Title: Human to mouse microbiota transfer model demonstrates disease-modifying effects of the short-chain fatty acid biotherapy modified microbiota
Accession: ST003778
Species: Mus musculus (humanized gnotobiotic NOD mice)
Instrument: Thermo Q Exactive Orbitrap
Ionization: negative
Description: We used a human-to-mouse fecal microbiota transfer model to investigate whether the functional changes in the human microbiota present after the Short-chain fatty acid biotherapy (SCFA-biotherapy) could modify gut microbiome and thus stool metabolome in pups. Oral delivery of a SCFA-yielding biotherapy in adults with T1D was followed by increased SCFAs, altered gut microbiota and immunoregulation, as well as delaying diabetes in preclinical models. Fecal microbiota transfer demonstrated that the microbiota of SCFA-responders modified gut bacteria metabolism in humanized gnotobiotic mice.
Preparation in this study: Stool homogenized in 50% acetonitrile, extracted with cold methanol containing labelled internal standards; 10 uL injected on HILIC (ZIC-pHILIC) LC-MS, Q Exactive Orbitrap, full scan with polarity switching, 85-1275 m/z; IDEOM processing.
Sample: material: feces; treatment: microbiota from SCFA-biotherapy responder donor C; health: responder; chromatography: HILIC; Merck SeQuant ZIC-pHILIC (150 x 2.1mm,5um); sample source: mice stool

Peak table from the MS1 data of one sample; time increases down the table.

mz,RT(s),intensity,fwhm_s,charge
248.1139,552,1.1e6,18,-
263.0343,552,1.1e6,12,-
144.0665,552,9.0e5,49,-
221.0127,552,7.0e5,13,-
254.9813,552,6.9e5,16,-
212.0927,552,6.2e5,31,-
431.0963,552,6.0e5,12,1
222.0778,552,5.8e5,22,-
120.0454,552,4.8e5,16,-
169.0617,552,4.4e5,31,-
284.0903,552,3.8e5,19,-
276.0994,552,3.6e5,21,-
292.5260,552,2.9e5,12,-
117.0556,553,1.3e6,54,-
156.0302,553,9.9e5,16,-
211.0279,553,8.3e5,16,-
329.0867,553,3.3e5,33,-
206.0457,554,2.6e6,15,-
307.0497,554,1.1e6,15,-
178.0179,554,8.6e5,13,-
191.0018,554,7.7e5,15,-
213.0404,554,6.7e5,39,-
329.0669,554,6.6e5,19,-
291.0542,554,6.1e5,12,-
188.1121,554,3.0e5,18,-
349.1399,554,3.0e5,15,-
268.0592,555,1.9e6,14,2
292.0242,555,1.0e6,16,-
404.1956,555,9.3e5,15,2
267.0980,555,5.1e5,16,-
387.1401,555,4.5e5,48,-
353.1343,555,3.4e5,9,-
253.0360,555,3.3e5,20,-
377.1024,555,2.9e5,25,-
347.1248,556,7.9e5,20,-
388.1720,556,4.4e5,74,-
280.0940,556,4.1e5,16,-
270.0717,556,3.9e5,22,-
344.1825,556,3.5e5,49,-
97.0293,556,2.9e5,16,-
537.1240,557,1.5e6,15,1
174.0558,557,1.3e6,15,-
374.1567,557,8.6e5,53,-
167.0018,557,5.3e5,17,-
243.0512,557,4.6e5,39,-
204.0333,557,3.9e5,32,-
261.0870,557,3.4e5,20,-
415.1406,557,3.3e5,8,-
356.1825,557,3.0e5,29,-
415.1724,557,2.9e5,22,-
184.0614,558,1.9e6,17,-
222.9738,558,1.2e6,15,-
235.0704,558,9.1e5,17,-
297.0363,558,5.1e5,16,-
401.1669,558,3.3e5,48,-
243.0176,558,3.2e5,64,-
365.1352,558,3.1e5,23,-
134.0471,559,1.9e6,15,-
371.2182,559,1.1e6,65,-
292.1401,559,9.9e5,23,-
236.1037,559,8.8e5,17,-
239.1034,559,8.6e5,18,-
191.0825,559,6.0e5,15,-
251.0233,559,5.2e5,17,-
248.0563,559,5.1e5,17,-
185.1057,559,4.3e5,34,-
251.1139,559,3.7e5,14,-
345.1782,559,3.1e5,22,-
238.0831,560,1.2e6,20,-
530.1280,560,7.6e5,16,-
313.0534,560,5.6e5,15,-
332.0963,560,3.8e5,34,-
321.0822,560,3.5e5,61,-
216.0776,560,3.2e5,5,-
269.1140,560,3.1e5,12,-
273.0607,561,2.5e6,16,1
163.0611,561,2.1e6,49,-
135.0306,561,1.4e6,15,-
223.0638,561,1.2e6,23,-
503.1642,561,1.2e6,9,1
179.0461,561,8.7e5,19,-
195.0771,561,6.1e5,31,-
173.0931,561,5.3e5,25,-
525.1447,561,5.3e5,11,-
359.0989,561,5.1e5,40,-
436.1486,561,3.1e5,11,-
268.0941,562,1.7e6,43,-
138.0559,562,1.0e6,17,-
210.0409,562,7.2e5,17,-
214.0355,562,7.0e5,29,-
399.0828,562,5.2e5,22,-
390.0495,562,4.6e5,15,-
414.1408,562,3.9e5,31,-
403.1248,562,3.6e5,32,-
466.2023,562,3.5e5,19,-
123.0324,562,3.4e5,26,-
326.0878,562,3.4e5,30,-
304.0495,562,2.9e5,24,-
314.1223,562,3.0e5,9,-
150.0558,563,9.1e5,24,-
208.0616,563,6.5e5,33,-
341.1339,563,5.3e5,35,-
123.0562,563,4.2e5,27,-
282.0617,563,3.5e5,26,-
188.0000,563,3.2e5,7,-
301.0923,563,3.1e5,18,-
316.1032,563,3.1e5,13,-
213.0516,564,1.9e6,18,-
174.0770,564,1.4e6,56,-
121.0582,564,1.3e6,15,-
453.1010,564,4.5e5,20,-
375.1298,564,4.1e5,26,-
383.1571,564,4.1e5,46,-
370.1140,564,3.9e5,33,-
159.0773,564,3.2e5,11,-
332.0772,565,2.0e6,16,1
121.0293,565,1.7e6,15,-
225.0402,565,5.7e5,13,-
112.0402,565,4.9e5,51,-
200.0645,565,3.9e5,34,-
103.0399,565,3.3e5,32,-
197.0565,565,2.9e5,16,-
371.0769,566,9.8e5,11,-
267.1351,566,4.6e5,35,-
357.1435,566,4.5e5,30,-
259.0937,566,3.6e5,24,-
259.1301,566,3.0e5,15,-
217.0175,566,2.9e5,14,-
126.0195,567,1.8e6,16,-
267.0474,567,8.8e5,19,-
181.0982,567,3.6e5,46,-
180.0334,567,3.3e5,7,-
223.1086,568,1.4e6,17,-
213.0880,568,1.1e6,16,-
407.1118,568,4.1e5,26,-
227.0228,568,4.1e5,15,-
163.0399,568,3.8e5,22,-
201.0226,568,3.7e5,14,-
377.1554,568,3.4e5,64,-
386.1097,568,3.3e5,10,-
116.0715,569,6.7e5,23,-
123.0450,570,1.0e6,20,-
101.0242,570,8.5e5,73,-
153.0375,570,4.6e5,12,-
301.1404,570,4.1e5,57,-
351.1555,570,3.1e5,77,-
246.0981,571,2.1e6,40,-
204.0510,571,1.3e6,25,-
275.0712,571,9.1e5,26,-
353.1709,571,5.7e5,15,-
173.0646,571,4.4e5,39,-
161.0647,571,4.3e5,35,-
213.1243,571,3.5e5,33,-
157.0139,571,3.2e5,29,-
323.1363,572,2.0e6,27,-
289.1406,572,1.7e6,15,-
221.0455,572,8.1e5,17,-
240.0279,572,7.3e5,15,-
285.0613,572,6.6e5,52,-
135.0450,572,5.7e5,17,-
381.1301,572,5.1e5,21,-
313.1152,572,4.0e5,44,-
186.0406,572,3.8e5,45,-
372.1886,572,3.1e5,24,-
219.1752,572,3.0e5,57,-
271.1144,572,2.9e5,9,-
145.0505,572,1.2e6,35,-
201.0516,572,9.1e5,18,-
306.1007,572,7.7e5,18,-
110.0246,572,5.9e5,15,-
313.0922,572,3.8e5,12,-
389.1085,572,3.5e5,11,-
249.0981,572,3.3e5,44,-
255.0872,573,2.3e6,20,-
403.1721,573,1.5e6,74,-
208.0283,573,1.4e6,16,-
203.1036,573,1.1e6,33,-
222.0880,573,3.7e5,20,-
214.1195,573,3.0e5,13,-
164.0577,574,2.6e6,14,-
278.0699,574,2.4e6,32,-
499.1662,574,1.4e6,26,1
276.0505,574,8.1e5,21,-
187.0247,574,7.9e5,16,-
350.1085,574,6.5e5,26,-
262.1114,574,5.5e5,22,-
428.1784,574,4.3e5,73,-
392.1460,574,4.2e5,35,-
279.1350,574,4.1e5,17,-
336.1308,574,4.0e5,36,-
162.0229,575,9.5e5,32,-
308.1335,575,3.0e5,17,-
242.0126,575,2.9e5,10,-
265.0933,575,2.9e5,15,-
266.0664,576,7.0e5,20,-
229.0977,576,5.6e5,15,-
261.0982,576,3.9e5,66,-
428.5889,576,3.0e5,7,-
133.0505,577,2.4e6,39,-
233.0124,577,8.7e5,14,-
